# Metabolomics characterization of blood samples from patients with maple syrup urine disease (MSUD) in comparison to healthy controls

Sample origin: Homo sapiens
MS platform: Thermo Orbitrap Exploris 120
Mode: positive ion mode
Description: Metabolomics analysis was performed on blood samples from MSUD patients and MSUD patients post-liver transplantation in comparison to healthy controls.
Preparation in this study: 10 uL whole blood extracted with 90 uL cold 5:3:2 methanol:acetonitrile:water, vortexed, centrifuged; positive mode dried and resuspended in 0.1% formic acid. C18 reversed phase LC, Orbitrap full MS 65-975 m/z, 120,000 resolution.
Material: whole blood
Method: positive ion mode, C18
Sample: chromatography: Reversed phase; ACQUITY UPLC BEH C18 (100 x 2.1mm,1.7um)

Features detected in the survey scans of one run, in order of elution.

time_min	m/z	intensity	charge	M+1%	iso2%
7.33	261.1096	1.2e6	-	-	-
7.33	88.1155	8.5e5	-	-	-
7.33	107.9670	1.0e7	-	-	-
7.33	165.9253	2.1e6	-	-	-
7.33	84.0672	1.4e6	-	-	-
7.33	282.1926	1.1e6	-	-	-
7.33	208.9181	1.1e6	-	-	-
7.33	716.5211	1.0e6	-	-	-
7.33	242.2249	8.6e5	-	-	-
7.33	242.9251	8.3e5	-	-	-
7.34	536.3476	5.6e6	-	-	-
7.34	117.1469	3.5e6	-	-	-
7.34	215.1252	2.0e6	-	-	-
7.34	259.1513	1.7e6	-	-	-
7.34	324.8351	1.6e6	-	-	-
7.34	160.0862	1.2e6	-	-	-
7.34	642.5143	1.0e6	-	-	-
7.34	657.4844	1.0e6	-	-	-
7.34	305.1825	9.6e5	-	-	-
7.34	495.2758	8.7e5	-	-	-
7.34	171.0990	8.5e5	-	-	-
7.35	239.2245	1.4e7	1	10	-
7.35	225.2089	8.6e6	-	-	-
7.35	305.1566	2.2e6	-	-	-
7.35	281.1643	1.1e6	-	-	-
7.35	252.2277	1.0e6	-	-	-
7.35	140.9034	8.7e5	-	-	-
7.36	273.1667	3.1e6	-	-	-
7.36	222.8677	1.7e6	-	-	-
7.36	267.2559	1.4e6	-	-	-
7.36	88.1154	9.9e5	-	-	-
7.36	422.2688	7.9e5	-	-	-
7.37	123.9408	6.9e6	-	-	-
7.37	363.2244	3.2e6	-	-	-
7.37	641.5118	2.3e6	-	-	-
7.37	261.1304	2.0e6	-	-	-
7.37	225.8809	1.4e6	-	-	-
7.37	281.8422	1.3e6	-	-	-
7.37	275.1191	6.3e6	-	-	-
7.37	266.2434	1.3e6	-	-	-
7.37	409.2705	1.1e6	-	-	-
7.37	301.1616	9.3e5	-	-	-
7.38	764.5727	9.9e6	1	53	16
7.38	663.4527	8.8e6	1	55	-
7.38	750.5583	7.0e6	1	50	12
7.38	685.4348	6.9e6	1	42	11
7.38	701.4086	2.7e6	1	47	-
7.38	764.5358	2.5e6	1	66	-
7.38	223.8837	1.8e6	-	-	-
7.38	746.5081	1.6e6	1	44	-
7.38	772.5219	1.2e6	-	-	-
7.38	326.8322	1.0e6	-	-	-
7.38	376.2391	9.7e5	-	-	-
7.38	481.3490	8.3e5	-	-	-
7.39	82.9454	7.1e6	-	-	-
7.39	150.1124	4.2e6	-	-	-
7.39	102.1312	2.9e6	-	-	-
7.39	724.5270	2.0e6	1	48	-
7.39	551.3538	8.6e5	-	-	-
7.40	89.1158	6.3e6	-	-	-
7.40	299.8133	2.6e6	-	-	-
7.40	122.9246	2.4e6	-	-	-
7.40	148.0967	1.6e6	-	-	-
7.40	198.8620	1.5e6	-	-	-
7.40	224.8647	1.2e6	-	-	-
7.40	449.3297	9.6e5	-	-	-
7.40	103.1344	9.1e5	-	-	-
7.40	491.6597	7.9e5	-	-	-
7.41	90.9770	7.1e6	-	-	-
7.41	130.0863	1.9e6	-	-	-
7.41	266.8766	1.6e6	-	-	-
7.41	283.8392	1.2e6	-	-	-
7.41	317.7844	1.1e6	-	-	-
7.41	248.8702	1.1e6	-	-	-
7.41	382.7935	8.7e5	-	-	-
7.41	100.9173	8.7e5	-	-	-
7.41	181.8992	3.0e6	-	-	-
7.41	232.8964	1.4e6	-	-	-
7.41	216.9225	1.2e6	-	-	-
7.41	301.8104	1.1e6	-	-	-
7.41	206.8938	1.0e6	-	-	-
7.41	271.8054	9.2e5	-	-	-
7.41	359.7689	9.1e5	-	-	-
7.41	384.7907	8.7e5	-	-	-
7.41	246.7838	8.3e5	-	-	-
7.41	184.9854	8.2e5	-	-	-
7.42	80.0500	1.4e7	-	-	-
7.42	98.9190	7.1e6	-	-	-
7.42	102.1242	2.4e6	-	-	-
7.42	241.8547	2.0e6	-	-	-
7.42	212.8388	1.9e6	-	-	-
7.42	102.1245	1.9e6	-	-	-
7.42	429.2394	1.9e6	-	-	-
7.42	373.7455	1.8e6	-	-	-
7.42	286.7712	1.6e6	-	-	-
7.42	371.7484	1.3e6	-	-	-
7.42	84.0960	1.3e6	-	-	-
7.42	355.7746	1.2e6	-	-	-
7.42	238.8414	1.2e6	-	-	-
7.42	228.8127	1.2e6	-	-	-
7.42	183.8965	1.2e6	-	-	-
7.42	375.7429	1.1e6	-	-	-
7.42	154.8803	1.1e6	-	-	-
7.42	415.7301	9.3e5	-	-	-
7.42	458.7232	8.6e5	-	-	-
7.42	298.2062	7.9e5	-	-	-
7.43	315.7872	2.5e6	-	-	-
7.43	313.7900	2.0e6	-	-	-
7.43	331.7611	1.9e6	-	-	-
7.43	267.1852	1.9e6	-	-	-
7.43	170.8542	1.4e6	-	-	-
7.43	196.8650	1.3e6	-	-	-
7.43	330.7528	1.2e6	-	-	-
7.43	489.6627	1.1e6	-	-	-
7.43	420.6589	1.1e6	-	-	-
7.43	270.7972	1.1e6	-	-	-
7.43	240.8386	1.1e6	-	-	-
7.43	433.7013	1.0e6	-	-	-
7.43	400.7646	9.6e5	-	-	-
7.43	507.6341	9.5e5	-	-	-
7.43	255.2371	8.5e5	-	-	-
7.44	239.8577	3.5e6	-	-	-
7.44	79.9902	3.4e6	-	-	-
7.44	297.8161	2.9e6	-	-	-
7.44	359.2033	2.7e6	-	-	-
7.44	102.1093	2.4e6	-	-	-
7.44	106.9509	2.3e6	-	-	-
7.44	255.8316	2.0e6	-	-	-
7.44	116.8910	1.8e6	-	-	-
7.44	431.7040	1.5e6	-	-	-
7.44	357.7719	1.4e6	-	-	-
7.44	329.7639	1.4e6	-	-	-
7.44	398.7675	1.1e6	-	-	-
7.44	346.7268	1.1e6	-	-	-
7.44	379.1909	1.0e6	-	-	-
7.44	609.3604	1.0e6	-	-	-
7.44	387.7225	1.0e6	-	-	-
7.44	348.7239	9.2e5	-	-	-
7.44	88.0975	8.2e5	-	-	-
7.44	422.6564	7.7e5	-	-	-
7.44	114.8929	9.1e6	-	-	-
7.44	139.9146	7.1e6	-	-	-
7.44	319.1511	4.8e6	1	22	-
7.44	288.7683	2.1e6	-	-	-
7.44	129.1023	1.9e6	-	-	-
7.44	197.8731	1.8e6	-	-	-
7.44	106.0865	1.8e6	-	-	-
7.44	257.8288	1.5e6	-	-	-
7.44	389.7194	1.4e6	-	-	-
7.44	340.8089	1.3e6	-	-	-
7.44	404.6852	1.3e6	-	-	-
7.44	342.8063	1.2e6	-	-	-
7.44	282.8504	1.2e6	-	-	-
7.44	230.8099	1.2e6	-	-	-
7.44	406.6823	9.8e5	-	-	-
7.44	216.8329	9.8e5	-	-	-
7.44	111.0204	9.0e5	-	-	-
7.44	333.7582	8.5e5	-	-	-
7.44	414.7415	7.9e5	-	-	-
7.45	494.2800	2.7e6	-	-	-
7.45	214.8359	2.0e6	-	-	-
7.45	272.7943	1.7e6	-	-	-
7.45	447.6777	1.6e6	-	-	-
7.45	138.9064	1.4e6	-	-	-
7.45	304.7422	1.3e6	-	-	-
7.45	283.1509	1.3e6	-	-	-
7.45	141.9128	1.2e6	-	-	-
7.45	302.7452	1.1e6	-	-	-
7.45	290.7656	1.1e6	-	-	-
7.45	505.6366	1.1e6	-	-	-
7.45	416.7385	9.9e5	-	-	-
7.45	364.6978	8.7e5	-	-	-
7.45	199.8703	8.2e5	-	-	-
7.45	166.0861	8.2e5	-	-	-
7.45	362.7004	8.0e5	-	-	-
7.46	591.5812	1.1e6	-	-	-
7.46	136.0618	1.0e6	-	-	-
7.46	474.6967	8.3e5	-	-	-
7.46	453.3426	7.8e5	-	-	-
7.47	113.1075	8.5e6	-	-	-
7.47	141.1133	6.5e6	-	-	-
7.47	563.5502	6.3e6	1	51	-
7.47	561.5346	3.1e6	1	44	-
7.47	212.2006	2.6e6	-	-	-
7.47	293.2834	1.9e6	-	-	-
7.47	784.5838	1.2e6	-	-	-
7.47	227.1750	1.1e6	-	-	-
7.47	110.0203	9.7e5	-	-	-
7.47	97.1015	9.6e5	-	-	-
7.47	273.8025	9.4e5	-	-	-
7.47	794.5654	9.4e5	-	-	-
7.47	329.1926	7.9e5	-	-	-
7.48	88.0761	7.6e6	-	-	-
7.48	245.2259	4.6e6	-	-	-
7.48	338.3409	4.3e6	1	27	-
7.48	184.1694	2.9e6	-	-	-
7.48	109.1014	2.5e6	-	-	-
7.48	226.2164	2.5e6	-	-	-
7.48	149.1324	1.6e6	-	-	-
7.48	89.0714	1.1e6	-	-	-
